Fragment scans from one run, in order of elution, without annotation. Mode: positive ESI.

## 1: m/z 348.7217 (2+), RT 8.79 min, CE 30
73.029, 8%; 80.055, 19%; 87.044, 4%; 89.060, 100%; 92.673, 14%; 102.068, 15%; 124.080, 7%; 133.086, 46%
136.062, 15%; 177.112, 9%

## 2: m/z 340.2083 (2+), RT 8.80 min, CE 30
58.042, 3%; 73.029, 14%; 80.055, 24%; 87.045, 5%; 89.060, 100%; 102.068, 17%; 124.081, 7%; 133.086, 39%
148.006, 6%; 158.023, 3%

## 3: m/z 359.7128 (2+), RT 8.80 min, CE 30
67.016, 9%; 75.669, 5%; 80.903, 6%; 83.605, 6%; 89.060, 100%; 92.675, 10%; 133.086, 50%; 144.077, 7%
146.256, 6%; 175.844, 6%; 177.111, 9%; 221.139, 6%; 334.293, 6%; 374.081, 6%; 481.261, 15%; 525.290, 36%
569.315, 34%; 570.319, 8%

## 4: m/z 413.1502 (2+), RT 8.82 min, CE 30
76.022, 6%; 105.001, 10%; 122.027, 100%; 231.606, 5%; 239.117, 45%; 239.618, 14%; 246.125, 14%; 253.115, 63%
253.616, 18%; 260.123, 40%; 269.128, 5%; 274.120, 70%; 274.623, 24%; 283.125, 23%; 523.237, 4%; 568.231, 11%
583.254, 32%; 584.262, 18%

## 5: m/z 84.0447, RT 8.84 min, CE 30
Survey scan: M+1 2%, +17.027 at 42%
55.055, 1%; 56.050, 18%; 57.034, 1%; 84.045, 100%

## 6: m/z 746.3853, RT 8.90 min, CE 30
459.255, 57%; 474.272, 21%; 600.294, 100%; 601.319, 29%; 624.346, 22%; 629.862, 30%; 630.357, 28%; 630.605, 24%
644.348, 26%; 645.354, 29%; 687.363, 30%; 708.146, 21%

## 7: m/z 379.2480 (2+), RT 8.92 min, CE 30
73.029, 8%; 80.055, 17%; 87.044, 9%; 89.060, 100%; 90.063, 4%; 102.068, 16%; 107.070, 5%; 124.081, 12%
133.086, 58%; 146.093, 4%; 155.099, 5%; 177.112, 14%

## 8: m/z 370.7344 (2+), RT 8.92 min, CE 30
73.029, 10%; 80.055, 14%; 87.044, 10%; 89.060, 100%; 91.058, 4%; 92.674, 5%; 102.068, 13%; 107.071, 4%
124.081, 8%; 133.086, 45%; 146.094, 4%; 177.112, 9%

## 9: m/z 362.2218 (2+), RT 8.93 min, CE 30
73.029, 19%; 80.055, 19%; 86.097, 4%; 87.044, 16%; 89.060, 100%; 90.064, 4%; 102.068, 15%; 130.086, 3%
133.086, 47%; 138.354, 4%; 140.283, 4%; 148.650, 4%; 161.589, 4%; 185.097, 5%; 220.150, 4%; 422.417, 4%
508.279, 4%; 574.999, 4%

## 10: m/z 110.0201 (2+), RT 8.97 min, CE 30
69.070, 6%; 77.999, 4%; 87.004, 100%; 87.506, 6%; 94.012, 5%; 96.010, 25%; 97.010, 4%; 98.512, 17%
113.964, 22%; 131.974, 20%

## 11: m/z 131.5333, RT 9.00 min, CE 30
85.048, 5%; 86.097, 100%; 87.004, 11%; 88.005, 6%; 97.010, 9%

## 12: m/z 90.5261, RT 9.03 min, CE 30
70.066, 6%; 72.081, 100%; 73.085, 5%

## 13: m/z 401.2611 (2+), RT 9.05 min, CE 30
73.029, 5%; 80.055, 11%; 87.044, 8%; 89.060, 100%; 102.068, 14%; 107.070, 4%; 124.081, 9%; 133.086, 61%
146.094, 4%; 155.099, 5%; 177.112, 17%

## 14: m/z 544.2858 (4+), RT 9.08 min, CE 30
226.118, 21%; 231.124, 60%; 249.159, 15%; 253.092, 25%; 271.103, 100%; 283.140, 21%; 504.292, 19%; 504.792, 18%
560.832, 17%; 579.816, 21%; 580.319, 19%; 740.355, 16%; 777.462, 15%; 888.530, 32%; 889.525, 17%; 890.539, 15%
1001.613, 17%; 1164.677, 16%

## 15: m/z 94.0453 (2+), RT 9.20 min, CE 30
53.039, 16%; 59.522, 12%; 62.024, 4%; 67.055, 8%; 68.527, 9%; 71.030, 100%; 71.530, 16%; 72.028, 6%
78.037, 6%; 80.035, 54%; 80.535, 8%; 81.034, 5%; 82.537, 26%; 91.055, 34%; 91.542, 8%; 92.058, 5%
96.053, 4%; 105.045, 10%

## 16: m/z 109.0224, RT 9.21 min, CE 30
67.055, 6%; 77.999, 4%; 86.007, 11%; 87.004, 100%; 94.012, 5%; 95.012, 3%; 96.010, 27%

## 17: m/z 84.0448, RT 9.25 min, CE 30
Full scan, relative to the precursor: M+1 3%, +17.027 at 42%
55.055, 1%; 56.050, 19%; 57.034, 1%; 84.045, 100%

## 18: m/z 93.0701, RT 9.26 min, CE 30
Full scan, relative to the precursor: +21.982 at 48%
53.039, 30%; 71.030, 67%; 78.037, 6%; 80.035, 40%; 91.055, 90%; 93.070, 100%

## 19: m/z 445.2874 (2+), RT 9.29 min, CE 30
73.029, 4%; 73.065, 4%; 80.055, 5%; 86.097, 5%; 87.044, 6%; 89.060, 100%; 91.058, 6%; 102.068, 21%
107.070, 4%; 124.080, 12%; 133.086, 68%; 177.112, 19%; 276.588, 3%; 359.028, 12%; 360.026, 4%; 477.322, 3%
654.053, 3%; 690.820, 3%

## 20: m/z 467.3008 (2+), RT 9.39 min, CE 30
80.055, 14%; 87.044, 7%; 89.060, 100%; 102.068, 14%; 124.081, 13%; 133.086, 68%; 177.112, 15%; 199.125, 4%
213.210, 4%; 229.352, 3%; 239.118, 7%; 266.955, 4%; 274.592, 3%; 405.101, 4%; 533.723, 4%; 576.074, 3%
589.249, 3%; 823.786, 4%

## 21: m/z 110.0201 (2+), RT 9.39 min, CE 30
55.055, 3%; 67.055, 17%; 69.070, 5%; 77.999, 4%; 81.070, 5%; 86.007, 3%; 87.004, 100%; 87.506, 5%
94.012, 5%; 96.010, 35%; 97.010, 5%; 98.512, 18%; 113.964, 22%; 131.974, 21%

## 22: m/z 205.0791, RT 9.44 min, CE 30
57.071, 42%; 149.023, 100%; 150.027, 6%; 205.079, 15%

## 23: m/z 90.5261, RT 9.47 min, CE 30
70.066, 5%; 72.045, 3%; 72.081, 100%; 73.085, 4%

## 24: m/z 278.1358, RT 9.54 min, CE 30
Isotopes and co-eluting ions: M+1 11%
57.071, 29%; 149.023, 100%; 167.034, 4%

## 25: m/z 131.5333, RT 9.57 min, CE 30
69.070, 3%; 85.048, 5%; 86.097, 100%; 87.004, 16%; 88.004, 7%; 96.010, 4%; 97.010, 13%; 98.007, 3%

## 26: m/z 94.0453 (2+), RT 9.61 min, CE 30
53.039, 15%; 59.522, 11%; 67.055, 6%; 68.527, 11%; 71.030, 100%; 71.530, 16%; 72.028, 6%; 78.038, 6%
80.035, 60%; 80.535, 9%; 81.034, 8%; 82.538, 29%; 83.038, 7%; 91.055, 35%; 92.058, 6%; 100.025, 4%
105.045, 10%; 118.035, 4%

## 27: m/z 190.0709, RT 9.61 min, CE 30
149.023, 100%; 150.026, 6%; 167.055, 10%

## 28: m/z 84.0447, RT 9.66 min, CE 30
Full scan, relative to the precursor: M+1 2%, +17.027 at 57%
55.055, 1%; 56.050, 17%; 57.034, 1%; 84.045, 100%

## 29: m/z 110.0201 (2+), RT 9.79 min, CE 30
69.070, 5%; 77.999, 3%; 87.004, 100%; 87.506, 6%; 94.012, 4%; 96.010, 28%; 97.010, 4%; 98.512, 16%
113.964, 20%; 131.974, 21%

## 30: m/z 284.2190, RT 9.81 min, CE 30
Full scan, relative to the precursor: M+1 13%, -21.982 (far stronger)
284.219, 100%; 284.267, 1%; 284.293, 17%

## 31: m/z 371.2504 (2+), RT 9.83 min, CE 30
81.070, 4%; 87.044, 10%; 89.060, 100%; 91.058, 5%; 92.675, 5%; 99.081, 16%; 107.071, 4%; 133.086, 67%
134.090, 4%; 143.107, 3%; 177.112, 10%; 239.149, 3%; 285.008, 4%; 312.306, 3%; 525.350, 3%

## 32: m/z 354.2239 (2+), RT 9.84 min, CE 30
73.029, 4%; 81.070, 4%; 87.044, 15%; 89.060, 100%; 92.675, 5%; 99.081, 19%; 131.071, 4%; 133.086, 54%
177.113, 6%; 276.874, 6%; 308.900, 35%; 326.909, 4%; 331.917, 4%; 530.721, 3%; 673.251, 3%

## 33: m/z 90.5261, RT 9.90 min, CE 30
70.066, 6%; 72.081, 100%; 73.085, 5%

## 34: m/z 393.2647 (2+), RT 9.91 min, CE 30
57.071, 5%; 71.086, 7%; 81.070, 6%; 87.044, 12%; 89.060, 100%; 92.674, 5%; 99.081, 17%; 107.071, 4%
133.086, 66%; 134.090, 5%; 143.107, 5%; 149.023, 33%; 150.027, 16%; 177.112, 14%

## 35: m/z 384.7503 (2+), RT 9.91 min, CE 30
81.070, 6%; 87.044, 12%; 89.060, 100%; 90.063, 3%; 92.672, 3%; 99.081, 14%; 133.086, 56%; 177.112, 13%

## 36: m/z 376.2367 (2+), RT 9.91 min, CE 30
81.070, 5%; 87.044, 15%; 89.060, 100%; 99.081, 14%; 107.070, 3%; 133.086, 48%; 143.107, 6%; 177.112, 4%

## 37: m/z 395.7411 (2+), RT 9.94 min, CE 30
81.070, 8%; 87.044, 8%; 89.060, 100%; 92.675, 30%; 99.081, 8%; 133.086, 31%; 221.961, 8%; 239.971, 18%
305.157, 7%; 306.159, 7%; 349.181, 9%; 393.208, 10%; 437.237, 18%; 491.284, 6%; 553.319, 7%; 597.340, 31%
598.346, 7%; 641.376, 19%

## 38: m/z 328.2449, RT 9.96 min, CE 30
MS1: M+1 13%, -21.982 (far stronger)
98.984, 1%; 328.245, 100%

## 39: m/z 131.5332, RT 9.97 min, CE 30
69.070, 3%; 85.048, 6%; 86.097, 100%; 87.004, 18%; 88.005, 9%; 96.010, 4%; 97.010, 15%; 98.007, 4%

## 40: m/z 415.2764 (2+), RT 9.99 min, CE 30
73.029, 3%; 81.070, 3%; 87.044, 10%; 89.060, 100%; 99.081, 13%; 107.071, 4%; 131.071, 3%; 133.086, 66%
143.106, 4%; 177.112, 13%; 221.138, 3%

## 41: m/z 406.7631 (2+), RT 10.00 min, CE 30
81.070, 5%; 87.044, 13%; 89.060, 100%; 99.081, 15%; 107.070, 4%; 133.086, 59%; 177.112, 11%

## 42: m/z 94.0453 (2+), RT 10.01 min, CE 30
53.039, 13%; 54.035, 6%; 59.522, 10%; 67.055, 10%; 68.527, 9%; 71.030, 100%; 71.530, 13%; 72.028, 10%
78.037, 6%; 80.035, 61%; 80.535, 9%; 82.537, 27%; 91.055, 33%; 91.543, 9%; 92.058, 4%; 96.053, 4%
100.025, 6%; 105.045, 11%

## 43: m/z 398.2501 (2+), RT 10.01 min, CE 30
81.070, 5%; 87.045, 12%; 89.060, 100%; 90.063, 5%; 99.081, 16%; 133.086, 46%; 177.112, 9%

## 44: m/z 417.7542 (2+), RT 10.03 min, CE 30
81.070, 6%; 87.044, 6%; 89.060, 100%; 99.081, 13%; 133.086, 37%; 143.106, 4%; 177.113, 12%; 264.959, 4%
349.183, 16%; 393.210, 13%; 437.235, 17%; 481.261, 6%; 525.289, 4%; 597.345, 21%; 641.368, 30%; 642.372, 5%
685.395, 17%; 686.392, 6%

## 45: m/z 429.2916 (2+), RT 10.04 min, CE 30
62.709, 5%; 87.044, 11%; 89.060, 100%; 90.396, 5%; 92.676, 6%; 99.081, 22%; 104.444, 6%; 107.180, 5%
119.145, 5%; 133.086, 59%; 162.415, 5%; 226.295, 5%; 246.581, 5%; 463.715, 6%; 594.509, 6%; 599.876, 6%
766.495, 6%; 793.540, 6%

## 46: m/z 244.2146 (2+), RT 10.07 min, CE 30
57.071, 14%; 58.066, 100%; 86.097, 7%; 112.051, 24%; 113.035, 30%; 120.081, 5%; 132.103, 4%; 140.143, 75%
198.093, 5%; 207.671, 39%; 208.172, 14%; 216.102, 14%; 226.181, 4%; 235.167, 4%; 244.214, 22%; 348.286, 39%
349.289, 5%; 374.303, 23%

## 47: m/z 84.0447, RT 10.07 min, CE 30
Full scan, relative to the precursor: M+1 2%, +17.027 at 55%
55.055, 1%; 56.050, 18%; 57.034, 1%; 84.045, 100%

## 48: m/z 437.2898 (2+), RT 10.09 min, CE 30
81.070, 4%; 87.044, 11%; 89.060, 100%; 90.064, 3%; 99.081, 14%; 107.071, 4%; 131.070, 4%; 133.086, 63%
134.089, 4%; 143.107, 4%; 177.112, 16%; 239.149, 4%; 266.285, 4%

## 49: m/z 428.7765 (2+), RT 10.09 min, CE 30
73.029, 5%; 81.071, 5%; 87.044, 14%; 89.060, 100%; 92.676, 5%; 99.081, 14%; 107.070, 5%; 131.070, 5%
133.086, 62%; 177.112, 12%

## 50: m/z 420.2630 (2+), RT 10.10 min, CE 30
87.045, 12%; 89.060, 100%; 90.064, 3%; 92.675, 6%; 99.081, 12%; 133.086, 43%; 177.112, 11%; 266.958, 7%
299.137, 14%

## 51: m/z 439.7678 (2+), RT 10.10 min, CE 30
81.071, 5%; 87.044, 7%; 89.060, 100%; 99.081, 16%; 120.081, 62%; 133.086, 43%; 177.112, 6%; 267.133, 7%
393.208, 12%; 437.234, 18%; 481.260, 6%; 491.282, 4%; 525.291, 7%; 579.333, 5%; 597.344, 13%; 641.372, 20%
685.396, 15%; 729.421, 17%

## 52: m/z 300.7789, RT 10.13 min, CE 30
58.066, 100%; 59.069, 4%; 140.143, 57%; 141.147, 7%; 263.733, 12%; 264.234, 5%

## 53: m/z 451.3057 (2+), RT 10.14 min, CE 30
81.070, 3%; 87.044, 15%; 89.060, 100%; 99.081, 15%; 107.070, 7%; 133.086, 58%; 134.089, 6%; 177.112, 12%

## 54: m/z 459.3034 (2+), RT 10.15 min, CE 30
81.070, 4%; 87.044, 13%; 89.060, 100%; 90.063, 4%; 99.081, 12%; 107.071, 5%; 131.070, 4%; 133.086, 72%
134.089, 3%; 143.107, 3%; 177.112, 13%

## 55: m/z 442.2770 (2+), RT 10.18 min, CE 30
87.044, 15%; 89.060, 100%; 90.064, 3%; 99.081, 12%; 107.071, 5%; 133.086, 47%; 177.111, 5%; 379.015, 3%
498.114, 3%; 503.115, 3%; 861.496, 6%; 878.970, 4%

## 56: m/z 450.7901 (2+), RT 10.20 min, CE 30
87.044, 13%; 89.060, 100%; 90.064, 3%; 99.081, 10%; 107.070, 7%; 133.086, 53%; 143.107, 3%; 177.112, 8%

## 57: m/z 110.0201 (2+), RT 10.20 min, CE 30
69.070, 6%; 77.999, 3%; 86.007, 4%; 87.004, 100%; 87.506, 6%; 94.012, 4%; 96.010, 35%; 97.010, 4%
98.512, 15%; 113.964, 23%; 131.974, 19%

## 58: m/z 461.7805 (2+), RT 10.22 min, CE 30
87.044, 13%; 89.060, 100%; 92.676, 6%; 99.081, 5%; 133.086, 35%; 177.112, 6%; 261.130, 7%; 349.183, 12%
393.209, 12%; 437.236, 16%; 481.261, 13%; 491.281, 6%; 641.370, 9%; 685.396, 18%; 729.425, 18%; 730.429, 7%
773.446, 16%; 817.472, 6%

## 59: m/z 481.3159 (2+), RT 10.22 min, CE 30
81.071, 4%; 87.044, 15%; 89.060, 100%; 90.064, 4%; 99.081, 10%; 104.107, 9%; 107.071, 6%; 133.086, 67%
134.090, 5%; 177.112, 17%

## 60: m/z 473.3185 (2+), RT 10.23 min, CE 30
87.044, 13%; 87.081, 8%; 89.060, 100%; 99.081, 12%; 131.070, 5%; 131.107, 11%; 132.011, 5%; 133.086, 61%
148.043, 10%; 177.112, 14%

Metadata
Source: Mus musculus
Acquired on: Thermo Q Exactive Orbitrap
Time: day 21 after surgery
Material: kidney
Method: positive mode
Treatment: unilateral ischemia-reperfusion (UIR)
Strain: C57BL/6
Sample: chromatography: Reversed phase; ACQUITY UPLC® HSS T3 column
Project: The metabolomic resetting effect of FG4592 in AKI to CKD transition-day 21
